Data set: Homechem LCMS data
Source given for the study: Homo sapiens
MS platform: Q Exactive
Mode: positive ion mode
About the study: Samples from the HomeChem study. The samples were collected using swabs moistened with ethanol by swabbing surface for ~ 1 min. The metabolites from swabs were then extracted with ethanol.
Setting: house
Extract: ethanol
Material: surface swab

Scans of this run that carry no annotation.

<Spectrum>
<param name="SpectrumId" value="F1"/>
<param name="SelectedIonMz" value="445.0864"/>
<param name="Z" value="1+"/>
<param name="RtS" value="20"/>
<moz>98.9753 144.9810 158.9965 170.9965 177.0070 189.0070 207.0175 219.0177 231.0176 237.0290 249.0284 265.0233 279.0388 309.0495</moz>
<h>234 166 999 587 500 651 142 843 170 160 334 465 733 135</h>
</Spectrum>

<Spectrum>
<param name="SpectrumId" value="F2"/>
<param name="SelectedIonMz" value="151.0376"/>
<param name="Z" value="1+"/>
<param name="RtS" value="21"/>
<moz>82.0140 86.9928 88.9527 100.0244 105.0034 110.0090 118.0350 119.0180 123.0805 128.0191 133.0164 141.9699 146.0294 151.0383</moz>
<h>137 127 277 487 260 107 189 100 88 999 116 107 172 71</h>
</Spectrum>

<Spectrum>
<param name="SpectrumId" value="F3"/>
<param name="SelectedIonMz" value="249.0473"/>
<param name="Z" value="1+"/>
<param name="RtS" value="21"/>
<moz>119.0189 129.0032 131.0190 143.0190 147.0139 155.0190 159.0139 161.0296 171.0137 173.0296 177.0245 177.0432 189.0244 249.0457</moz>
<h>160 597 109 498 999 330 252 312 176 330 167 108 446 391</h>
</Spectrum>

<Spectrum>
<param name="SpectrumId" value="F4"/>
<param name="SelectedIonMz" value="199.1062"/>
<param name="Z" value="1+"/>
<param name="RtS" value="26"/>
<moz>84.9599 98.9750 125.0705 127.0507 127.0727 139.0727 151.0386 153.0545 153.0888 153.1025 171.0756 173.0480 181.0497 199.1091</moz>
<h>46 23 74 26 572 999 25 29 37 51 50 23 65 175</h>
</Spectrum>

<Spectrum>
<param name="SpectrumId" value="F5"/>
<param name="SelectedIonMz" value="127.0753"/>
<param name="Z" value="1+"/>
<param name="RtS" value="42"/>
<moz>79.0545 81.0336 81.0701 83.0493 84.9598 85.0286 85.0511 85.0649 99.0440 99.0805 109.0285 109.0648 109.1012 127.0733</moz>
<h>210 183 766 288 46 423 104 215 92 478 188 543 29 999</h>
</Spectrum>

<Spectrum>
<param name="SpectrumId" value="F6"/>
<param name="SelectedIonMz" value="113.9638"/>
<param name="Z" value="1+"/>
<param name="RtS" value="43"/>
<moz>90.9477 108.9583 113.9638</moz>
<h>999 206 424</h>
</Spectrum>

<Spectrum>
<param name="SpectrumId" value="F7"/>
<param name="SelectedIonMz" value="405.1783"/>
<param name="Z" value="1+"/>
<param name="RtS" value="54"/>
<moz>83.9776 87.0283 199.0638 217.0749 227.0593 235.0854 245.0695 261.9750 263.0802 341.1639 359.1765</moz>
<h>45 47 716 999 246 120 939 49 95 118 62</h>
</Spectrum>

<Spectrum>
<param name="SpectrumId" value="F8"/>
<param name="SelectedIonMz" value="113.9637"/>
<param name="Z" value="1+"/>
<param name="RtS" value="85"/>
<moz>90.9477 108.9583 113.9637</moz>
<h>999 186 382</h>
</Spectrum>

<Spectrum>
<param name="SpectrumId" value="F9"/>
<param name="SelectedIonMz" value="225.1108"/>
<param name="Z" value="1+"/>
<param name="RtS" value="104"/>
<moz>95.0491 99.0441 109.0653 111.0804 123.0808 137.0961 147.0803 149.0962 161.1323 167.1055 189.0911 207.1003 207.1386 225.1103</moz>
<h>104 155 73 75 56 59 65 96 66 59 101 153 166 999</h>
</Spectrum>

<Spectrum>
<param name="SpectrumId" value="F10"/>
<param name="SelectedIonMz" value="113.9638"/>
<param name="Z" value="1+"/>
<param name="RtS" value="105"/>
<moz>90.9477 91.0573 108.9584 113.9637</moz>
<h>999 24 196 423</h>
</Spectrum>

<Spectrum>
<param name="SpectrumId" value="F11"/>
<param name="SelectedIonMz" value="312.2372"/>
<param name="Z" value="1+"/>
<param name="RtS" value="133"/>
<moz>101.0596 127.8312 211.0751 212.0789 226.0946 238.0949 250.0943 252.1110 252.1365 254.0895 276.1102 300.3062</moz>
<h>78 50 372 999 91 76 68 105 56 251 100 64</h>
</Spectrum>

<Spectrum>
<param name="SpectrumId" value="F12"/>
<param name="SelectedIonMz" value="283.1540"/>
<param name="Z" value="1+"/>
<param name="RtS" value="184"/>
<moz>93.0698 95.0856 97.0648 99.0441 121.1011 123.0804 125.0597 137.0960 145.1013 163.1117 165.0909 183.1019 265.1421 283.1522</moz>
<h>117 81 100 999 96 88 127 95 102 89 131 82 86 602</h>
</Spectrum>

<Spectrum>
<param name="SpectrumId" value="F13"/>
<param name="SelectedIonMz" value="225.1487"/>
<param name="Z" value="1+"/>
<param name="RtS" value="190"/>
<moz>95.0490 97.0649 99.0440 107.0854 109.0649 119.0854 123.0805 137.0961 139.0753 149.0961 165.1275 189.1270 207.1378 225.1464</moz>
<h>129 93 251 96 104 96 112 167 91 170 105 131 708 999</h>
</Spectrum>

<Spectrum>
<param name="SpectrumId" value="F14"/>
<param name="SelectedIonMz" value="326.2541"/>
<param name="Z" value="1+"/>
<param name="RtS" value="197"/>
<moz>85.0642 95.0490 97.0652 97.1226 127.0752 176.9784 181.0498 182.0525 265.2825 290.1483</moz>
<h>271 359 346 325 353 358 999 909 361 413</h>
</Spectrum>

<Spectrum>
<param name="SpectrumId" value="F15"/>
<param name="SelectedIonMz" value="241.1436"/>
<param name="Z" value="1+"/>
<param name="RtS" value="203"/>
<moz>91.0543 93.0699 97.0648 99.0441 101.0598 107.0856 109.0649 121.1012 123.1166 125.0962 137.0961 145.1011 223.1324 241.1418</moz>
<h>693 281 367 258 478 325 268 366 270 999 435 306 321 620</h>
</Spectrum>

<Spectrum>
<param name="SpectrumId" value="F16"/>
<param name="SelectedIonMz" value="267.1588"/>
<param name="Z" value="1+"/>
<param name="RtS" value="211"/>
<moz>93.0700 95.0492 97.0650 99.0442 107.0854 109.0647 111.0803 123.0807 125.0596 191.1066 209.1174 231.1385 249.1483 267.1570</moz>
<h>177 199 194 159 156 197 172 169 188 180 267 172 249 999</h>
</Spectrum>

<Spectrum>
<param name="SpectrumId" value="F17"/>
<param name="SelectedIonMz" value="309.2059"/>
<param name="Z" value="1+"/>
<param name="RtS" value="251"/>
<moz>93.0700 95.0857 99.0442 99.0804 107.0856 123.0804 125.0960 133.1009 135.0805 149.0963 151.1117 273.1839 291.1948 309.2042</moz>
<h>243 220 224 170 215 230 287 167 167 194 220 188 317 999</h>
</Spectrum>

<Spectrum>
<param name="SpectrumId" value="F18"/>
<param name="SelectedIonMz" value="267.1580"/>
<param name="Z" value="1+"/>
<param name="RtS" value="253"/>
<moz>93.0701 95.0856 97.0649 111.0806 121.1013 123.0805 125.0597 149.0962 191.1067 207.1380 209.1173 231.1385 249.1486 267.1570</moz>
<h>73 72 77 76 95 104 83 92 170 74 471 76 176 999</h>
</Spectrum>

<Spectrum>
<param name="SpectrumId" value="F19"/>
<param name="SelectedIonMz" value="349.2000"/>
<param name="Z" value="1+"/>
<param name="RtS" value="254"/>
<moz>93.0699 99.0442 105.0699 107.0856 109.0648 119.0855 123.0803 125.0597 135.0809 137.0962 145.1014 149.0959 165.0912 349.1989</moz>
<h>135 297 89 131 322 104 165 82 138 120 127 78 137 999</h>
</Spectrum>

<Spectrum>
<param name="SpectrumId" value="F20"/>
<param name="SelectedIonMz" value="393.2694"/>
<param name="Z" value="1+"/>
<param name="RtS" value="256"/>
<moz>93.0699 97.0647 99.0439 107.0856 109.0648 119.0854 121.1014 123.0806 125.0961 127.1117 147.1167 149.0961 163.1119 393.2637</moz>
<h>651 534 678 904 766 574 815 808 999 754 592 771 613 895</h>
</Spectrum>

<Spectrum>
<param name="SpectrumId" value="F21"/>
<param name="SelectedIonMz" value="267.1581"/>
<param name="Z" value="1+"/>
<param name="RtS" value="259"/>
<moz>85.0648 93.0701 99.0441 107.0855 109.0647 123.0804 145.1013 149.0963 189.1274 191.1061 209.1172 231.1380 249.1481 267.1567</moz>
<h>179 180 276 183 206 221 195 209 185 250 440 271 311 999</h>
</Spectrum>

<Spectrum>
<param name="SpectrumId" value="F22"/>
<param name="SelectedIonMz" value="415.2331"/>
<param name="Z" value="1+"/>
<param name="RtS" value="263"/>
<moz>79.0544 81.0700 83.0857 93.0699 97.1012 107.0856 111.0804 125.0960 135.0805 149.0963 153.0906 189.1118 227.1290 415.2392</moz>
<h>130 193 342 114 999 317 108 875 161 108 125 519 336 517</h>
</Spectrum>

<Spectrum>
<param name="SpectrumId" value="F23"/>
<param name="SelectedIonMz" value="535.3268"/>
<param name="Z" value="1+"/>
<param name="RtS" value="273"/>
<moz>125.0965 149.0962 161.0954 163.1108 191.1047 291.1559 309.1681 333.2033 335.1828 393.2242 419.2412 477.2826 517.3127 535.3269</moz>
<h>44 41 48 41 65 47 63 125 127 80 117 74 75 999</h>
</Spectrum>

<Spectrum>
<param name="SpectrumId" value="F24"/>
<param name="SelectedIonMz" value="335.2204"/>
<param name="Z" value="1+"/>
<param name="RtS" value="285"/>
<moz>85.0649 93.0699 95.0855 105.0700 107.0856 109.0650 119.0857 123.0803 125.0960 133.1014 151.1118 163.1116 317.2112 335.2195</moz>
<h>115 120 108 83 137 82 79 127 149 95 114 80 179 999</h>
</Spectrum>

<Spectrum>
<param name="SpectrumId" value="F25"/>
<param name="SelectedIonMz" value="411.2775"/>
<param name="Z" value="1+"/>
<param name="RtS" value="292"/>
<moz>81.0701 93.0702 95.0854 99.0440 105.0703 107.0857 109.1013 121.1012 123.0805 125.0960 145.1011 159.1167 163.1117 411.2747</moz>
<h>145 136 164 94 91 115 171 86 95 116 87 126 144 999</h>
</Spectrum>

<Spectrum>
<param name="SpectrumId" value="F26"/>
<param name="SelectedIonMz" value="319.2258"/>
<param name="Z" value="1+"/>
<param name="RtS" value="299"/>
<moz>81.0701 93.0699 95.0856 107.0854 109.1013 119.0855 121.1013 125.0960 133.1014 145.1016 147.1168 173.1328 301.2156 319.2249</moz>
<h>94 83 115 86 60 81 67 79 71 78 62 77 71 999</h>
</Spectrum>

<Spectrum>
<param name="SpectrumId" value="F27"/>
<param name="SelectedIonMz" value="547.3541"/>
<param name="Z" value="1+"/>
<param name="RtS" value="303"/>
<moz>81.0698 83.0494 89.0597 93.0700 97.1015 107.0857 121.1014 125.0960 135.0804 189.1121 370.3565 387.2386 413.7381 519.0002</moz>
<h>605 402 380 529 812 889 431 999 387 638 439 651 404 447</h>
</Spectrum>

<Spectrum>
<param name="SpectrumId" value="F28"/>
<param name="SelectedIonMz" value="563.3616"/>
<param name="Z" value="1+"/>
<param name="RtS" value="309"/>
<moz>84.9422 95.0855 107.0859 125.0965 156.8805 208.9555 273.1871 310.1784 353.2312 363.2109 421.2582 563.3602</moz>
<h>52 73 63 71 57 59 71 60 180 74 102 999</h>
</Spectrum>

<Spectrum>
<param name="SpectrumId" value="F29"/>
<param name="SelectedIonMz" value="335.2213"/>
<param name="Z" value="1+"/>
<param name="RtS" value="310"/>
<moz>93.0700 95.0854 107.0854 109.0648 119.0853 121.1009 123.0801 125.0962 135.0799 145.1014 149.0960 151.1113 317.2111 335.2194</moz>
<h>68 65 80 75 60 76 95 121 61 57 81 61 85 999</h>
</Spectrum>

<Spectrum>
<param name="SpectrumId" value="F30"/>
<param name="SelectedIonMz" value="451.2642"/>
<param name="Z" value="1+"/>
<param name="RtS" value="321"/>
<moz>79.0543 81.0699 93.0698 95.0855 107.0857 109.0645 121.1011 151.1116 159.1160 211.0943 217.1197 263.1619 405.2247 451.2648</moz>
<h>30 33 33 25 33 36 29 29 24 146 23 999 26 471</h>
</Spectrum>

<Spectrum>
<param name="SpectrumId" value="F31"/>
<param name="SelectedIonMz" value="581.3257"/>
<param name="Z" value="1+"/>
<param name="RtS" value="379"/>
<moz>89.0596 125.0963 205.1212 211.0936 221.1563 227.1280 231.7353 351.3608 393.2252 437.2122 581.3262</moz>
<h>113 107 67 117 58 69 59 54 106 81 999</h>
</Spectrum>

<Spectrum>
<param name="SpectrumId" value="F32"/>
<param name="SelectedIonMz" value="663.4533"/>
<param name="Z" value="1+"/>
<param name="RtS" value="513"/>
<moz>327.0782 383.1407 439.2033 495.2660 551.3284 607.3906 663.4602</moz>
<h>288 544 712 999 454 288 76</h>
</Spectrum>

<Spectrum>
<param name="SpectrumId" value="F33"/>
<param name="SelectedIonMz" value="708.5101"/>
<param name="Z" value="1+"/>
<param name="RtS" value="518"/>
<moz>327.0746 383.1401 406.8169 439.2030 495.2662 551.3271 607.3929 663.4535</moz>
<h>75 201 58 535 999 383 227 193</h>
</Spectrum>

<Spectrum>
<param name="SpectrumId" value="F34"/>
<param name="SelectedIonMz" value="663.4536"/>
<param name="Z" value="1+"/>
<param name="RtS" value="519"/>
<moz>251.0470 327.0780 383.1407 439.2032 495.2658 551.3284 607.3911 663.4547</moz>
<h>21 320 536 729 999 297 159 37</h>
</Spectrum>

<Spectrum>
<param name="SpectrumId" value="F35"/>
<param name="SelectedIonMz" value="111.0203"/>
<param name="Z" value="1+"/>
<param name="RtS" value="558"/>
<moz>88.0043 93.0698 97.0095 106.0147</moz>
<h>999 32 546 26</h>
</Spectrum>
